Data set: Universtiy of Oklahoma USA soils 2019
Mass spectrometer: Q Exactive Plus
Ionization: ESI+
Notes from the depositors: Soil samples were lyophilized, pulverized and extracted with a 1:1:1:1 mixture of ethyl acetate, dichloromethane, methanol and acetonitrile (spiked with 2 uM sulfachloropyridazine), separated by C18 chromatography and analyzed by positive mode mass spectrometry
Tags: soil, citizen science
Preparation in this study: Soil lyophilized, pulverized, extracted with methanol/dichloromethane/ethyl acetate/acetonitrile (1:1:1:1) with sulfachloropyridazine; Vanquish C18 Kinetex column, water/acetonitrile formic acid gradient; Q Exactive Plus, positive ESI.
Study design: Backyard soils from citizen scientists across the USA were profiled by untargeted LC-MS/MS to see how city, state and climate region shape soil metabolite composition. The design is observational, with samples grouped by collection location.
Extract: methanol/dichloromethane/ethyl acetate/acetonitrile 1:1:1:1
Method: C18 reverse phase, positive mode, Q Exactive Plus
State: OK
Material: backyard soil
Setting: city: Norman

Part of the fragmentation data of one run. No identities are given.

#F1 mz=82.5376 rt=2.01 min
over 60%	71.0297
5 to 25%	56.9655; 62.0244; 80.0349
up to 5%	56.0501; 58.9614

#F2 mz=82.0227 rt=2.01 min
over 60%	56.9655
5 to 25%	71.0296
up to 5%	79.0184

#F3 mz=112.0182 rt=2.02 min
over 60%	77.0133; 89.0023
25 to 60%	56.9655; 98.0076
5 to 25%	61.0403; 68.0081; 70.9423; 84.0811; 86.0185; 88.9529
up to 5%	56.0501; 59.9310; 68.0501; 70.0658; 88.0050; 97.0098; 107.0009; 107.0128

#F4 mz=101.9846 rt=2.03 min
over 60%	56.9655
25 to 60%	79.0183
5 to 25%	70.0131; 88.0235

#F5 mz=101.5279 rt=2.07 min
over 60%	56.9655
25 to 60%	79.0183
5 to 25%	70.0131; 88.0235

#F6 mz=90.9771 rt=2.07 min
over 60%	56.9655
5 to 25%	79.0184; 88.0235
up to 5%	70.0132; 77.0134

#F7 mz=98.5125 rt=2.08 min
over 60%	56.9655
5 to 25%	87.0044
up to 5%	72.9377; 77.9993

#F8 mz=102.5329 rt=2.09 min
over 60%	56.9655
25 to 60%	79.0184
5 to 25%	70.0131; 88.0235

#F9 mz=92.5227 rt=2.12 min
over 60%	60.9583
5 to 25%	81.0148; 90.0199
up to 5%	56.9655

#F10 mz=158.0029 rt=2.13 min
over 60%	97.0079; 125.0025
25 to 60%	106.9922
5 to 25%	78.9975; 98.9757; 116.9860
up to 5%	56.9655; 60.9871; 84.9601; 130.0078; 134.9966; 148.0182; 158.0030

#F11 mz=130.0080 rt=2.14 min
over 60%	97.0079
25 to 60%	88.9530; 120.0237
5 to 25%	78.9975; 84.0448; 106.9634
up to 5%	60.9583; 60.9871; 74.0242; 84.0812; 102.0133; 130.0090

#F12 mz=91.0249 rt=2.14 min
over 60%	56.9655
5 to 25%	79.0184; 88.0235
up to 5%	70.0132; 71.0404

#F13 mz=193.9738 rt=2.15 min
over 60%	135.0440
25 to 60%	58.0658
5 to 25%	107.0493

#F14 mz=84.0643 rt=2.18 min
over 60%	56.0502
5 to 25%	60.9584; 72.0284
up to 5%	55.0548; 81.0338

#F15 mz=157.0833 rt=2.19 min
over 60%	56.9655
5 to 25%	53.9398; 74.9381; 97.9917; 115.9642; 116.0019; 126.9553; 157.0839
up to 5%	55.0549; 69.0704; 72.0813; 74.9316; 88.9528; 92.9483; 97.0653; 133.9500; 133.9739; 144.9660

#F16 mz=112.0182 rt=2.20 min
over 60%	77.0133; 89.0024
25 to 60%	56.9655; 98.0076
5 to 25%	61.0404; 68.0081; 70.9424; 84.0813; 86.0185; 88.9528
up to 5%	56.0502; 67.0549; 68.0501; 88.0047; 97.0102; 107.0128

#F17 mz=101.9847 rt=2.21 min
over 60%	56.9655
25 to 60%	79.0184; 88.0236
5 to 25%	70.0132

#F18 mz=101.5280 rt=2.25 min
over 60%	56.9655
25 to 60%	79.0184
5 to 25%	70.0132; 88.0236

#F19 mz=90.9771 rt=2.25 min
over 60%	56.9655
5 to 25%	79.0184; 88.0234
up to 5%	70.0132

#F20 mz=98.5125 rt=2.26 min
over 60%	56.9655
5 to 25%	87.0045
up to 5%	77.9992

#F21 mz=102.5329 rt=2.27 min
over 60%	56.9655
25 to 60%	79.0184
5 to 25%	70.0132; 88.0235

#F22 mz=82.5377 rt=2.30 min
over 60%	71.0296
25 to 60%	56.9655
5 to 25%	58.9615; 62.0244; 80.0349
up to 5%	56.0503

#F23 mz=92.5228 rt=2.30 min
over 60%	60.9583
5 to 25%	72.0096; 81.0147; 90.0200
up to 5%	59.9618

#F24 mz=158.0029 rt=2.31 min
over 60%	97.0079; 106.9921; 125.0025
5 to 25%	78.9975
up to 5%	56.9654; 60.9871; 84.9599; 98.9756; 116.9860; 130.0078; 134.9966; 148.0183; 158.0028

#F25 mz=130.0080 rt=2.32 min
over 60%	97.0079
25 to 60%	88.9530; 120.0237
5 to 25%	78.9975; 84.0448; 106.9635
up to 5%	60.9584; 60.9872; 74.0242; 84.0811; 102.0133; 130.0078

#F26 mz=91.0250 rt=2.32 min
over 60%	56.9655
5 to 25%	70.0880; 79.0184; 88.0237
up to 5%	70.0131

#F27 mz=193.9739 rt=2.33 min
over 60%	135.0440
25 to 60%	58.0658
5 to 25%	107.0494

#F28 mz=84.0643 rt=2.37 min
over 60%	56.0502
5 to 25%	60.9583; 72.0284
up to 5%	67.0546

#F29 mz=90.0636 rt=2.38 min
over 60%	56.9655
5 to 25%	62.0325; 70.0133; 79.0184; 88.0236
up to 5%	61.0291; 72.0814

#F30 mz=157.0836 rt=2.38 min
over 60%	56.9655
5 to 25%	53.9398; 74.9381; 97.9917; 115.9643; 116.0021; 133.9744; 157.0845
up to 5%	72.0814; 74.9315; 88.9527; 92.9484; 97.0651; 126.9556; 133.9498
